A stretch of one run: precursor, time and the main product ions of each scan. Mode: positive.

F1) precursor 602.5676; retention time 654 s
{600.4217, 642} {546.3764, 214} {545.3698, 454} {493.2672, 323} {434.2597, 267} {433.2507, 263} {362.9294, 312} {226.9484, 620} {226.0739, 214} {225.0724, 999} {207.0617, 210} {189.0539, 330} {179.0706, 372} {158.9591, 364}

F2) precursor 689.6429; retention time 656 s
{687.4927, 519} {687.4455, 571} {686.4521, 754} {628.4529, 377} {580.3964, 377} {578.3691, 303} {577.3678, 719} {476.4782, 297} {465.2338, 382} {420.8765, 999} {233.0734, 491} {227.9787, 280} {226.9489, 605} {158.9623, 434}

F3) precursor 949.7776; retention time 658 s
{629.2353, 142} {617.2428, 136} {616.2450, 413} {615.2433, 999} {613.5875, 150} {586.2125, 239} {556.2056, 115} {555.1857, 197} {527.1973, 115} {525.2156, 237} {504.2489, 270} {503.2387, 132} {414.7840, 111} {226.9475, 253}

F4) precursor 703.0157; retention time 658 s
{701.4408, 93} {700.5299, 107} {642.9498, 89} {634.8800, 115} {566.8897, 163} {498.9005, 150} {430.9121, 999} {421.2094, 129} {420.2156, 229} {362.9231, 593} {227.9585, 158} {226.9504, 574} {158.9612, 272} {101.0483, 95}

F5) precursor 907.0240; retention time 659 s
{903.6082, 149} {838.8378, 120} {770.8698, 249} {770.8280, 122} {702.8712, 209} {634.8733, 245} {566.8927, 116} {498.8960, 191} {430.9159, 158} {363.9210, 134} {362.9246, 251} {294.9336, 182} {226.9475, 999} {158.9637, 176}

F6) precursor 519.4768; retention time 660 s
{517.5106, 999} {517.3801, 642} {516.5067, 505} {516.3629, 568} {485.7928, 537} {464.5142, 631} {451.1368, 537} {407.2393, 642} {294.2855, 473} {271.3149, 484} {215.0856, 557} {184.8838, 747} {158.9618, 463} {151.0339, 494}

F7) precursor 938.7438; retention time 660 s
{770.8468, 107} {604.2335, 141} {603.2280, 427} {602.3027, 99} {602.2283, 338} {601.2274, 999} {580.8287, 102} {557.1940, 91} {556.1846, 176} {555.1887, 135} {525.2128, 221} {430.9047, 91} {226.9487, 347} {216.9196, 134}

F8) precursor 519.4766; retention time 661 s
{517.3718, 424} {516.8708, 302} {508.9967, 325} {472.1314, 360} {468.0452, 308} {408.2538, 337} {407.2350, 999} {381.1175, 290} {380.3796, 279} {284.2977, 308} {273.1610, 296} {270.3123, 453} {226.9536, 314} {182.8993, 314}

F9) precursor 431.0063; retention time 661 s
{429.3036, 61} {429.0623, 60} {428.3260, 52} {311.3018, 58} {294.9338, 70} {265.1101, 54} {252.8795, 52} {227.9529, 125} {226.9503, 999} {215.2030, 64} {207.0202, 51} {191.0918, 58} {158.9644, 271} {123.0797, 51}

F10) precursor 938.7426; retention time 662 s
{634.8768, 159} {629.2338, 88} {604.2359, 188} {603.2261, 366} {602.2292, 689} {601.2286, 999} {574.2588, 91} {573.2386, 88} {556.1876, 168} {555.2009, 128} {525.2144, 189} {430.9169, 134} {362.9273, 122} {226.9496, 418}

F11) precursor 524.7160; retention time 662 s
{522.5945, 999} {522.4594, 23} {522.3672, 27} {521.3752, 60} {473.3603, 22} {455.3282, 21} {388.8501, 26} {386.8696, 32} {349.0282, 22} {298.3411, 26} {271.2796, 19} {270.3120, 70} {270.2775, 20} {184.8853, 79}

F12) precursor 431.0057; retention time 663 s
{429.2486, 41} {362.9240, 115} {354.4178, 38} {320.8609, 74} {295.9376, 41} {294.9394, 39} {277.9579, 41} {228.9502, 41} {227.9564, 73} {226.9492, 999} {215.0338, 66} {184.8844, 47} {174.0848, 41} {158.9625, 291}

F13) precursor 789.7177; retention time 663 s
{787.5792, 829} {787.5215, 578} {786.5101, 647} {730.5270, 999} {729.5341, 509} {677.4210, 779} {617.3885, 710} {505.2835, 791} {430.9085, 559} {318.1619, 490} {297.0973, 634} {279.0869, 647} {235.0957, 534} {226.9486, 860}

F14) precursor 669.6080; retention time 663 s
{634.4619, 382} {504.8656, 317} {500.9516, 294} {465.2295, 259} {430.9087, 423} {362.9185, 640} {337.8390, 259} {294.9388, 347} {270.9815, 300} {227.9519, 353} {226.9489, 999} {182.1856, 264} {169.0487, 253} {158.9609, 405}

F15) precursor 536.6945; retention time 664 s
{534.5779, 999} {534.4464, 652} {504.3113, 695} {489.8073, 622} {471.0814, 637} {465.7834, 680} {290.8008, 637} {284.3006, 767} {256.2645, 811} {255.2778, 767} {245.8372, 840} {238.2486, 666} {190.8761, 883} {75.1040, 970}

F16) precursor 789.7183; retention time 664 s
{787.5880, 666} {787.5193, 294} {786.5782, 446} {786.5002, 514} {729.5252, 535} {678.4206, 322} {677.4229, 857} {617.4003, 358} {583.8793, 354} {297.0933, 347} {279.0873, 999} {226.9522, 429} {216.9182, 283} {158.9621, 365}

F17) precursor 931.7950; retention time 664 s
{885.5515, 410} {655.2950, 338} {653.2949, 679} {608.2567, 382} {607.2527, 718} {606.2445, 289} {594.2818, 633} {593.2743, 999} {566.2479, 441} {565.2421, 617} {521.2535, 379} {504.2529, 277} {503.2410, 438} {226.9498, 274}

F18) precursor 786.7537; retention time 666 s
{784.5755, 666} {768.5701, 401} {729.5786, 476} {729.5221, 680} {649.4354, 469} {430.9242, 850} {379.9052, 462} {308.8969, 517} {297.0976, 496} {279.0839, 558} {235.0945, 455} {226.9453, 999} {207.0969, 530} {82.9476, 435}

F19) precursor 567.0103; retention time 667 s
{564.6232, 129} {563.3610, 148} {521.5869, 99} {498.8889, 194} {430.9146, 455} {363.9237, 122} {362.9226, 666} {354.3838, 122} {352.2740, 105} {294.9397, 131} {265.7033, 110} {242.9157, 105} {226.9504, 999} {158.9622, 325}

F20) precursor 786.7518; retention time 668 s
{730.5270, 600} {729.5230, 954} {677.4195, 683} {617.3970, 489} {505.2708, 618} {353.1554, 524} {297.1004, 399} {280.0843, 531} {279.0855, 999} {261.0685, 368} {235.0927, 389} {226.9546, 642} {207.0991, 801} {158.9652, 413}

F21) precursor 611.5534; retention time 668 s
{609.4187, 476} {608.6577, 404} {608.4254, 404} {520.5783, 365} {503.3214, 603} {502.3100, 618} {390.1803, 507} {303.2469, 357} {283.3119, 436} {276.1226, 380} {268.8528, 420} {226.9479, 999} {186.8949, 420} {175.0944, 357}

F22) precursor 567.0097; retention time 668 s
{564.5948, 97} {510.5555, 114} {498.9163, 104} {432.9235, 131} {431.9110, 112} {430.9118, 792} {363.9263, 93} {362.9262, 999} {294.9376, 335} {287.9904, 107} {235.1315, 90} {227.9505, 137} {226.9499, 887} {158.9643, 237}

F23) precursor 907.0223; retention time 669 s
{904.6167, 161} {770.8444, 130} {703.9003, 117} {702.8783, 176} {634.8739, 165} {631.2412, 158} {566.8834, 141} {536.8224, 123} {430.9110, 185} {362.9241, 185} {294.9339, 117} {285.1168, 125} {238.0119, 114} {226.9504, 999}

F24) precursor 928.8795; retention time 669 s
{926.6675, 238} {925.7169, 294} {925.6376, 368} {886.5488, 999} {885.5479, 549} {864.7589, 255} {789.5415, 510} {654.3034, 597} {653.2949, 964} {594.2828, 285} {593.2751, 398} {566.2870, 324} {336.9247, 229} {226.9527, 579}

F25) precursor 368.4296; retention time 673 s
{368.4263, 176} {366.1807, 69} {327.3354, 240} {326.3400, 544} {308.3316, 255} {300.9986, 91} {283.3141, 272} {282.3142, 999} {282.2746, 67} {282.1075, 70} {271.8831, 88} {234.9853, 73} {127.1488, 75} {110.0593, 73}

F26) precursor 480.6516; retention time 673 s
{480.6538, 707} {371.1635, 645} {365.2597, 999} {321.8715, 722} {315.0880, 738} {312.8734, 753} {275.7029, 645} {269.1336, 630} {256.3058, 676} {254.2812, 661} {243.2882, 738} {226.9494, 953} {182.1802, 784} {158.9547, 661}

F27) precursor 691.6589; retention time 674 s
{691.6566, 203} {689.6622, 183} {689.4882, 999} {579.3855, 632} {578.4366, 191} {577.3611, 788} {488.7827, 211} {484.5811, 207} {440.2285, 183} {385.2210, 191} {362.9180, 187} {298.9354, 199} {226.9516, 390} {214.0937, 179}

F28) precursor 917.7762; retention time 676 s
{885.5402, 494} {799.5464, 333} {640.2783, 565} {639.2708, 999} {607.2494, 458} {606.2332, 303} {580.2603, 250} {579.2514, 978} {565.2418, 434} {552.2649, 577} {551.2559, 259} {503.2307, 300} {479.2377, 253} {226.9477, 515}

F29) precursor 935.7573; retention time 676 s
{933.6352, 89} {933.5658, 118} {932.6494, 115} {655.2776, 108} {606.2384, 111} {603.2220, 186} {602.2250, 286} {601.2215, 999} {565.2332, 98} {525.2065, 100} {521.2423, 86} {504.2486, 85} {503.2398, 84} {226.9481, 376}

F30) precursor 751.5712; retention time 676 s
{749.5098, 114} {748.5761, 133} {747.8358, 125} {713.3555, 123} {712.3712, 383} {711.3726, 364} {710.3708, 798} {709.3741, 999} {693.3349, 100} {431.9097, 130} {329.2364, 97} {324.1287, 106} {235.1232, 139} {226.9465, 287}

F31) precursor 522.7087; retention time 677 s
{520.9617, 495} {520.5674, 486} {520.4407, 504} {520.3808, 663} {519.3547, 530} {490.3198, 530} {456.8315, 530} {398.0840, 513} {388.8413, 468} {270.3105, 999} {235.0999, 478} {226.9472, 849} {184.8840, 478} {158.9639, 424}

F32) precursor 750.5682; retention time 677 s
{746.5937, 65} {713.3754, 65} {712.3785, 157} {711.3770, 428} {710.3782, 399} {709.3757, 999} {702.8377, 59} {693.3433, 122} {498.8860, 65} {447.8938, 63} {430.9138, 58} {427.2933, 61} {362.9297, 76} {226.9469, 84}

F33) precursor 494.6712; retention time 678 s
{493.0534, 176} {492.5473, 198} {447.7762, 198} {428.3241, 198} {364.6925, 180} {289.1938, 165} {271.3250, 187} {270.3055, 255} {256.2576, 169} {242.2827, 320} {226.9489, 999} {159.0046, 176} {158.9631, 219} {66.0630, 244}

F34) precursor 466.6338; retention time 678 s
{464.5148, 715} {464.2076, 500} {460.8990, 431} {430.9104, 454} {352.8004, 466} {338.1896, 500} {270.3229, 511} {269.3062, 466} {265.9691, 579} {226.9502, 999} {214.2490, 409} {164.8059, 500} {162.0455, 431} {158.9695, 534}

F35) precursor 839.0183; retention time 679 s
{770.8575, 82} {703.4896, 108} {702.8553, 216} {634.8774, 162} {566.8869, 304} {498.9059, 154} {435.3878, 94} {430.9094, 216} {362.9274, 230} {294.9336, 148} {291.1906, 113} {226.9502, 999} {174.9547, 91} {158.9638, 153}

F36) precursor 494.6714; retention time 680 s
{492.5514, 209} {430.9114, 88} {373.7165, 100} {363.7840, 83} {362.9235, 242} {348.1838, 91} {294.9398, 151} {270.3200, 97} {242.2829, 98} {228.2368, 93} {226.9498, 999} {180.1706, 84} {158.9616, 130} {109.0737, 86}

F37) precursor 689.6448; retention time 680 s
{687.4567, 520} {687.4376, 368} {686.4449, 284} {578.3699, 426} {577.3715, 999} {556.7731, 310} {487.4259, 300} {465.2423, 825} {403.2621, 289} {372.3866, 289} {353.1203, 294} {252.8780, 300} {226.9520, 757} {158.9568, 394}

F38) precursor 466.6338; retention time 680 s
{464.5147, 606} {464.3808, 721} {461.2062, 688} {406.0782, 721} {371.9182, 606} {355.9583, 573} {352.2246, 688} {276.2245, 671} {244.2570, 573} {243.2844, 671} {242.2831, 606} {228.9620, 770} {226.9436, 835} {168.9033, 999}

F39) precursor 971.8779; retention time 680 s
{910.6258, 134} {798.5061, 128} {770.8502, 179} {702.4698, 136} {643.2064, 168} {635.0115, 168} {634.8925, 158} {566.8874, 162} {498.9064, 177} {451.2467, 126} {430.9078, 253} {362.9209, 234} {226.9491, 999} {66.0322, 134}

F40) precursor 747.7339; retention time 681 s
{745.5547, 28} {712.3795, 61} {711.3787, 348} {710.3776, 492} {709.3756, 999} {709.1305, 34} {695.3445, 27} {694.3475, 38} {693.3391, 48} {653.3004, 48} {635.4332, 42} {633.4363, 29} {226.9470, 84} {158.9585, 32}

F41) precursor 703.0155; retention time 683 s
{700.5443, 137} {699.4942, 157} {698.9869, 169} {566.8852, 177} {499.9097, 157} {498.9027, 153} {431.9165, 273} {430.9108, 610} {362.9247, 408} {345.1529, 175} {304.1640, 171} {276.1554, 167} {226.9504, 999} {158.9609, 581}

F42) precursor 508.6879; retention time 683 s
{505.4047, 999} {503.8815, 901} {490.9875, 862} {490.4568, 881} {471.8109, 823} {469.3342, 823} {322.8715, 823} {302.9902, 920} {283.3183, 979} {270.9876, 842} {257.3196, 920} {256.2578, 842} {177.1208, 803} {94.0616, 940}

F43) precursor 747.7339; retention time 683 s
{745.5568, 91} {712.3816, 72} {711.3796, 315} {711.2540, 20} {710.3823, 474} {709.3781, 999} {696.3451, 16} {693.3466, 33} {635.4483, 31} {633.4512, 25} {487.1805, 17} {362.9208, 18} {242.9217, 30} {226.9497, 32}

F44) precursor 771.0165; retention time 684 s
{702.8649, 121} {566.8879, 177} {498.9014, 265} {473.0671, 91} {430.9127, 262} {416.9997, 99} {362.9237, 179} {284.9126, 87} {279.0860, 88} {239.0807, 78} {226.9491, 999} {198.9766, 71} {158.9604, 202} {145.0994, 79}

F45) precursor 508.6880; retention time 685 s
{505.5373, 812} {505.5060, 770} {490.4644, 832} {475.8194, 812} {453.9160, 895} {443.3358, 999} {440.1611, 812} {411.7059, 812} {371.1564, 832} {338.3371, 978} {334.7956, 770} {226.9509, 853} {226.2458, 770} {164.9188, 895}

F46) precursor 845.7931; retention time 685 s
{843.6516, 595} {842.6476, 601} {842.5698, 308} {786.5949, 999} {785.5865, 850} {733.4849, 612} {673.4624, 525} {561.3504, 377} {280.0880, 276} {279.0880, 833} {235.0937, 401} {226.9485, 653} {207.0998, 339} {158.9613, 449}

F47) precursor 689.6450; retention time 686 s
{687.6571, 316} {686.4407, 377} {673.4785, 260} {625.7607, 250} {579.3799, 331} {578.3699, 464} {577.3739, 999} {488.7649, 454} {466.2468, 326} {465.2438, 719} {430.9037, 423} {352.8316, 245} {228.9600, 291} {158.9651, 321}

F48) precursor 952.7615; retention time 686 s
{950.5646, 144} {949.5806, 176} {918.5242, 99} {617.2475, 416} {616.2515, 478} {615.2468, 999} {588.2205, 100} {586.2072, 164} {584.2226, 90} {579.2114, 88} {568.2050, 96} {543.2133, 99} {430.9128, 160} {226.9503, 167}

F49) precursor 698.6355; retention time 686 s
{634.8859, 237} {566.8898, 384} {565.8356, 100} {498.9048, 174} {447.9406, 131} {430.9163, 513} {402.3950, 118} {362.9231, 268} {362.8264, 116} {294.9371, 154} {226.9509, 999} {175.0396, 96} {158.9589, 276} {101.9791, 100}

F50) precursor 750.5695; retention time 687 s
{748.5809, 28} {747.8615, 12} {747.5756, 53} {713.3864, 55} {712.3831, 217} {711.3828, 542} {710.3853, 403} {709.3820, 999} {695.3444, 18} {694.3545, 21} {693.3524, 49} {653.3200, 14} {226.9467, 15} {158.9633, 12}

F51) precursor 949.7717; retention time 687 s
{721.3350, 179} {674.2613, 131} {641.2587, 131} {617.2502, 238} {616.2500, 574} {615.2465, 999} {586.2053, 163} {555.1846, 161} {553.2487, 116} {503.2407, 146} {438.5138, 148} {430.9018, 127} {241.0960, 122} {226.9494, 294}

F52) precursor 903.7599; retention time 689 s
{839.0134, 164} {703.0353, 111} {635.0269, 165} {625.4204, 106} {567.0225, 159} {565.3884, 182} {539.3789, 108} {499.0227, 160} {431.0106, 201} {363.0110, 221} {295.0114, 127} {227.0051, 999} {165.8717, 96} {158.9986, 162}

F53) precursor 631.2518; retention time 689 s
{631.2546, 253} {629.6885, 135} {629.5699, 118} {499.0128, 412} {440.9253, 106} {432.0308, 103} {431.0130, 433} {409.2988, 103} {363.0110, 648} {319.3023, 108} {228.0075, 114} {227.0033, 999} {159.0016, 387} {126.0525, 101}

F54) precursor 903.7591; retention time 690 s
{901.0209, 161} {885.9602, 144} {771.2187, 252} {703.2051, 288} {635.1728, 215} {625.5699, 219} {567.1559, 252} {565.5150, 206} {537.5016, 236} {431.1208, 152} {363.0965, 215} {295.0764, 136} {227.0581, 999} {159.0368, 428}

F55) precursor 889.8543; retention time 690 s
{888.0779, 999} {887.9844, 268} {887.0557, 303} {886.0467, 135} {775.9077, 255} {610.5513, 107} {609.5498, 125} {592.5294, 88} {567.1887, 87} {431.1183, 106} {363.1003, 122} {320.6579, 87} {227.0574, 372} {217.0497, 146}

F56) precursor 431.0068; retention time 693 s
{391.4587, 57} {389.0285, 55} {363.1023, 51} {321.0289, 52} {295.0774, 54} {253.0045, 59} {228.0638, 200} {227.0588, 999} {184.9765, 52} {166.0019, 57} {165.1745, 66} {159.0385, 134} {158.9736, 57} {138.0794, 61}

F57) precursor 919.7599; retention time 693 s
{918.0219, 999} {639.5911, 530} {604.5649, 469} {580.5561, 452} {578.5676, 516} {565.5457, 425} {563.5350, 455} {552.5350, 516} {518.4785, 506} {506.5121, 483} {492.4857, 469} {491.4752, 411} {477.4846, 520} {227.0581, 662}

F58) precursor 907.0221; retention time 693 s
{905.0078, 168} {904.0052, 231} {771.2239, 166} {703.2000, 175} {635.7617, 132} {626.5732, 162} {625.5646, 121} {567.1615, 148} {538.5099, 130} {520.4525, 115} {431.1185, 184} {363.1003, 289} {227.0578, 999} {159.0394, 209}

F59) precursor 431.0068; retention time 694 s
{428.5061, 54} {391.3008, 66} {363.0967, 93} {332.3781, 52} {321.0161, 52} {295.0738, 45} {229.0637, 49} {228.0625, 102} {227.1276, 49} {227.0606, 999} {184.9773, 61} {160.0394, 53} {159.0405, 344} {91.0198, 52}

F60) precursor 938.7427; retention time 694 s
{771.2255, 108} {703.2006, 136} {635.1810, 111} {603.5228, 344} {602.5182, 483} {601.5201, 999} {585.5317, 175} {558.4770, 124} {556.4555, 202} {555.4539, 180} {499.1496, 113} {363.1032, 138} {227.0599, 358} {159.0394, 151}

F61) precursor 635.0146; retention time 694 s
{631.7697, 100} {627.3461, 90} {567.1650, 96} {499.1383, 262} {433.1212, 90} {432.1255, 105} {431.1215, 393} {363.1012, 451} {361.0459, 87} {295.0750, 154} {289.6857, 89} {262.0411, 89} {227.0598, 999} {159.0379, 382}

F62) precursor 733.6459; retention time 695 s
{731.8259, 224} {730.8568, 178} {702.2775, 169} {699.3107, 198} {673.7875, 279} {662.5992, 161} {621.6521, 210} {617.7032, 204} {431.1229, 442} {363.0990, 327} {279.2186, 230} {228.0654, 232} {227.0599, 999} {159.0398, 448}

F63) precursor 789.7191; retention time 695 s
{787.9591, 128} {786.9761, 147} {729.8754, 395} {711.7304, 123} {678.7324, 140} {617.6983, 154} {297.2376, 181} {280.2260, 120} {279.2193, 999} {261.1988, 226} {251.2096, 135} {233.1906, 276} {227.0602, 217} {159.0387, 157}

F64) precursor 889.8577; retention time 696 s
{888.0815, 999} {887.0601, 97} {886.0449, 145} {818.9343, 94} {775.9044, 261} {757.4985, 81} {667.5118, 84} {635.1617, 84} {549.5389, 108} {448.1129, 100} {375.3382, 114} {363.1048, 111} {227.0596, 114} {159.0396, 172}

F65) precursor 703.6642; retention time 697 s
{700.8210, 88} {592.6790, 319} {591.6720, 617} {567.1652, 142} {499.1353, 275} {480.4998, 90} {479.4899, 312} {461.4654, 115} {431.1224, 999} {363.0995, 204} {345.3265, 130} {289.2352, 86} {227.0587, 468} {159.0377, 189}

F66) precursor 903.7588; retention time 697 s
{771.2195, 298} {626.5648, 298} {625.5638, 931} {607.5454, 539} {581.5546, 291} {566.5092, 395} {565.5146, 313} {539.5228, 427} {538.5126, 560} {537.5047, 276} {503.4876, 298} {363.1053, 611} {227.0597, 999} {159.0382, 337}

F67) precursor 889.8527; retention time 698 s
{888.2030, 119} {888.0839, 999} {887.1697, 66} {887.0671, 105} {886.0572, 91} {776.9148, 96} {775.8997, 170} {609.5795, 75} {431.1172, 64} {363.0966, 116} {227.0564, 361} {227.0196, 59} {159.0416, 95} {119.1449, 72}

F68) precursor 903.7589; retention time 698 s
{771.2178, 314} {635.1829, 340} {626.5675, 370} {625.5659, 999} {608.5461, 242} {607.5482, 570} {581.5559, 236} {565.5136, 524} {538.5184, 919} {537.5062, 374} {521.5048, 350} {504.4952, 324} {431.1209, 236} {227.0596, 939}

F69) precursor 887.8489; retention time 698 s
{886.0577, 970} {885.0566, 999} {827.9954, 182} {825.9987, 195} {824.9903, 337} {776.9000, 496} {712.8293, 324} {609.5903, 201} {567.1518, 263} {374.3409, 204} {330.3329, 263} {328.3084, 217} {244.0800, 185} {227.0608, 691}

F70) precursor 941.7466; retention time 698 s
{940.0032, 647} {938.9931, 756} {771.2141, 204} {645.5681, 180} {635.1761, 198} {603.5219, 782} {602.5178, 791} {601.5202, 971} {568.5161, 183} {567.1612, 193} {556.4637, 195} {499.1437, 432} {363.0962, 309} {227.0596, 999}

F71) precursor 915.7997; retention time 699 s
{902.9812, 581} {639.5861, 586} {604.5589, 581} {579.5401, 999} {578.5649, 854} {563.5353, 845} {552.5353, 727} {520.4870, 531} {506.5110, 559} {503.4811, 831} {480.4852, 472} {477.4964, 777} {431.1187, 509} {227.0605, 554}

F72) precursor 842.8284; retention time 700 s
{841.0375, 296} {785.9682, 296} {734.8508, 191} {733.8388, 311} {730.8683, 313} {674.7941, 196} {635.1869, 229} {567.1580, 286} {363.1039, 201} {297.2390, 353} {279.2196, 999} {261.2001, 206} {251.2081, 412} {227.0618, 701}

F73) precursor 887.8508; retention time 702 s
{886.0563, 613} {885.0483, 999} {826.0010, 328} {825.0060, 122} {823.9352, 116} {776.9059, 177} {775.9019, 246} {663.7216, 140} {591.5364, 159} {515.1260, 103} {363.0952, 153} {285.9511, 130} {227.0595, 454} {159.0403, 155}

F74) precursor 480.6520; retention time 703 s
{478.7366, 595} {478.4745, 941} {477.7045, 749} {471.7539, 711} {465.0203, 692} {343.0786, 711} {257.0866, 865} {219.8168, 730} {164.0713, 730} {159.0440, 999}

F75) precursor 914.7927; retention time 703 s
{846.0169, 494} {639.5900, 486} {622.5804, 402} {608.5562, 378} {607.5468, 899} {604.5554, 434} {579.5393, 999} {578.5618, 637} {565.5222, 509} {551.5333, 617} {549.5103, 374} {534.5118, 410} {519.5213, 422} {227.0585, 776}

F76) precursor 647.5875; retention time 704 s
{645.8454, 908} {645.3344, 590} {608.4594, 481} {587.7095, 708} {567.1537, 545} {535.5790, 999} {475.5304, 626} {423.4088, 654} {363.1027, 454} {222.2193, 463} {212.1780, 454} {165.1251, 436} {159.0613, 517} {149.0512, 436}

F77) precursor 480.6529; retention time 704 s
{478.7222, 999} {478.5132, 634} {477.9777, 634} {472.9038, 650} {464.7322, 587} {441.5048, 872} {415.4579, 729} {411.3308, 571} {410.2888, 698} {388.3766, 841} {311.8135, 571} {304.2360, 571} {267.9645, 587}

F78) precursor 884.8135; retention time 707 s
{824.9935, 538} {817.2204, 375} {776.9077, 445} {775.9017, 999} {772.8638, 429} {763.7900, 452} {685.8055, 398} {609.5787, 500} {374.3382, 429} {253.0074, 398} {239.0828, 390} {227.0595, 671} {163.1594, 382} {159.0432, 421}

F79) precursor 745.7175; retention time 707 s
{730.9500, 79} {710.7192, 156} {709.7190, 999} {693.6901, 105} {636.7437, 78} {635.7651, 84} {634.7388, 104} {633.7347, 122} {619.8646, 78} {521.5554, 89} {431.1253, 115} {227.0584, 172} {201.0471, 135} {159.0478, 84}

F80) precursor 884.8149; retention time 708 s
{882.0082, 442} {825.0026, 549} {776.9121, 663} {775.9116, 977} {635.1865, 999} {609.5587, 478} {548.5346, 399} {541.1777, 392} {380.1134, 421} {374.3328, 535} {227.0603, 970} {193.1324, 407} {159.0378, 449} {55.0568, 435}

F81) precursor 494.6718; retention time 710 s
{492.7758, 78} {460.5026, 66} {431.1224, 60} {386.4222, 70} {363.9572, 60} {363.0992, 198} {356.9128, 70} {299.2228, 70} {288.3460, 67} {245.2819, 72} {228.0619, 67} {227.0596, 999} {184.9790, 112} {159.0378, 237}

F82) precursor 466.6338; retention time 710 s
{464.7431, 999} {464.0807, 488} {420.9052, 466} {401.4868, 411} {363.0969, 833} {353.3379, 388} {286.3450, 455} {227.0620, 722} {159.0393, 533}

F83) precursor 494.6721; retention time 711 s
{493.0634, 61} {492.7832, 214} {492.2314, 67} {491.5515, 62} {453.9941, 60} {363.0988, 359} {295.0802, 82} {291.7020, 81} {227.0958, 67} {227.0611, 999} {213.2641, 76} {184.1514, 61} {159.0377, 120} {91.0237, 69}

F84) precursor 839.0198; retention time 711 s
{771.2206, 66} {730.8781, 70} {703.8561, 125} {703.2041, 323} {635.1780, 142} {568.1736, 80} {567.1647, 348} {526.5922, 65} {499.1476, 65} {431.1212, 99} {363.0975, 156} {228.0639, 152} {227.0601, 999} {159.0379, 82}

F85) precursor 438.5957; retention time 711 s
{371.3423, 920} {304.3579, 920} {173.9376, 999} {168.0601, 920}

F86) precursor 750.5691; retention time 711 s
{748.9383, 369} {748.8671, 325} {747.9293, 451} {747.8626, 665} {712.7307, 259} {711.7194, 330} {710.7226, 480} {709.7201, 999} {695.6783, 126} {687.8040, 127} {252.2150, 174} {251.2126, 290} {227.0577, 228} {205.1850, 217}

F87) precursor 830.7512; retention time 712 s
{828.9523, 799} {816.3284, 348} {783.3735, 348} {762.2460, 429} {752.9590, 333} {706.5048, 399} {625.2246, 355} {625.1450, 333} {241.2518, 333} {235.2390, 325} {227.0585, 999} {217.0276, 340} {146.1889, 636} {125.1195, 348}

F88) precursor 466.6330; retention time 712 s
{464.7385, 584} {464.7068, 679} {464.5308, 829} {431.5116, 660} {423.3303, 829} {263.2576, 660} {252.9951, 735} {227.0540, 999} {210.2025, 697} {159.0394, 792}

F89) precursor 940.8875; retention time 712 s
{882.0970, 175} {704.8350, 162} {635.1788, 247} {603.5203, 234} {602.5218, 402} {601.5222, 420} {527.4770, 138} {432.1479, 142} {431.1254, 138} {374.3321, 155} {363.0970, 184} {227.0598, 999} {159.0376, 168} {148.1150, 142}

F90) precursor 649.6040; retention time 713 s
{647.8666, 101} {647.7605, 999} {646.8198, 99} {590.7277, 112} {535.5792, 217} {477.5529, 138} {448.1191, 175} {438.7124, 101} {423.4067, 144} {390.3575, 103} {303.2551, 101} {227.0650, 260} {213.1756, 232} {195.1533, 145}

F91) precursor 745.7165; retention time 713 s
{742.8810, 273} {710.7285, 220} {709.7240, 999} {687.8132, 263} {636.7492, 331} {635.7601, 393} {635.6915, 242} {633.7320, 204} {575.6274, 285} {463.4516, 276} {269.2244, 242} {251.2115, 431} {227.0634, 182} {205.1807, 331}

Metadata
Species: Cyanobacteria
Mass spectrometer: maXis
Preparation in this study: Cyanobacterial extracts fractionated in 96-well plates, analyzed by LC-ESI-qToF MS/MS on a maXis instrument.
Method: LC-ESI-qToF MS/MS, maXis
Study: Cyanobacteria
